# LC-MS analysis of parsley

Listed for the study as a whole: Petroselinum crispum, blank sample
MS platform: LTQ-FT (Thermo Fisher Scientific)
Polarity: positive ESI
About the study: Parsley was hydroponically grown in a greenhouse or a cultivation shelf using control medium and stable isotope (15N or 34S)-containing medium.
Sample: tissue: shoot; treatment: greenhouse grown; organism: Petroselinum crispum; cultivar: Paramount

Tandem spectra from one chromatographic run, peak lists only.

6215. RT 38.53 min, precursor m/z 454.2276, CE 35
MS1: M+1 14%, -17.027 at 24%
mass/charge: 166.846 173.135 247.125 256.875 260.895 275.025 285.231 291.954 293.346 310.265 318.200 325.028 339.206 374.245 391.377 401.292 409.124 415.931 418.513 432.907 436.298 438.061
Rel. Int.: 6 6 5 12 11 18 16 14 5 11 6 12 5 14 5 8 5 6 25 11 100 9

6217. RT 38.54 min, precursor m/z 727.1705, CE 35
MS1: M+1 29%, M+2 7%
mass/charge: 317.135 318.220 359.128 360.148 479.027 480.177 547.141 548.156 564.992 566.076 596.130
Rel. Int.: 100 77 7 6 45 83 4 7 8 27 4

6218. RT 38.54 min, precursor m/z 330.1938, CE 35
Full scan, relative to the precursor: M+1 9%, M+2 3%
mass/charge: 122.082 136.117 154.193 154.805 157.943 166.058 185.925 196.850 209.143 212.108 235.024 258.929 284.195 285.981 289.304 299.091 302.095 312.124 312.868 314.729 315.377 321.191
Rel. Int.: 7 7 12 6 12 11 8 7 59 19 6 6 27 9 8 24 9 100 11 6 7 17

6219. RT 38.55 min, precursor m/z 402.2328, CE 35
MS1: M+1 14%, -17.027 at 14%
mass/charge: 368.125 385.297 386.139
Rel. Int.: 4 33 100

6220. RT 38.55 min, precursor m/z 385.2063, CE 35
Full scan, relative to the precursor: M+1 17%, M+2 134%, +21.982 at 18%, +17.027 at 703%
mass/charge: 117.156 133.049 147.056 175.117 177.109 185.032 190.973 207.081 220.945 227.001 235.129 250.862 265.126 278.901 283.222 297.173 311.211 327.129 339.273 341.104 349.338 367.146
Rel. Int.: 4 35 17 20 39 12 33 5 9 10 48 18 14 44 29 27 4 6 45 17 6 100

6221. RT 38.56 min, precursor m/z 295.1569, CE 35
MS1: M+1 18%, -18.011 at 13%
mass/charge: 249.099 267.212 277.028
Rel. Int.: 3 4 100

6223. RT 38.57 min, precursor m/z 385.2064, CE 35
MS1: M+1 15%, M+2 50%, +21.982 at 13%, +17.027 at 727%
mass/charge: 130.838 133.013 146.939 163.039 175.125 177.082 190.987 207.114 221.063 234.961 251.023 264.997 279.028 283.269 295.328 297.124 323.033 327.361 339.035 341.088 367.072 376.087
Rel. Int.: 6 35 17 6 5 45 36 18 12 62 13 5 55 14 8 21 14 4 50 11 100 4

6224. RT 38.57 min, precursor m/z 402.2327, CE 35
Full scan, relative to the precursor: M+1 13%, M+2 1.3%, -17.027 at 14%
mass/charge: 385.166 386.114
Rel. Int.: 49 100

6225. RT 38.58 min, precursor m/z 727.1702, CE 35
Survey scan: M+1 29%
mass/charge: 303.022 317.059 318.084 319.102 359.160 360.209 361.247 479.115 480.092 481.034 548.273 549.207 564.968 566.000 567.037
Rel. Int.: 3 100 78 71 6 6 5 35 43 97 4 11 7 7 31

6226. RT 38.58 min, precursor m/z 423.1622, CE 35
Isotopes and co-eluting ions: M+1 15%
mass/charge: 321.146 365.298
Rel. Int.: 3 100

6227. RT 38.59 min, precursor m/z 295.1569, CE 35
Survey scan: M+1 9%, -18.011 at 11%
mass/charge: 188.989 249.147 277.048
Rel. Int.: 4 5 100

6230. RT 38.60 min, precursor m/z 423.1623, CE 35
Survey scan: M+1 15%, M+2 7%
mass/charge: 321.226 365.297
Rel. Int.: 4 100
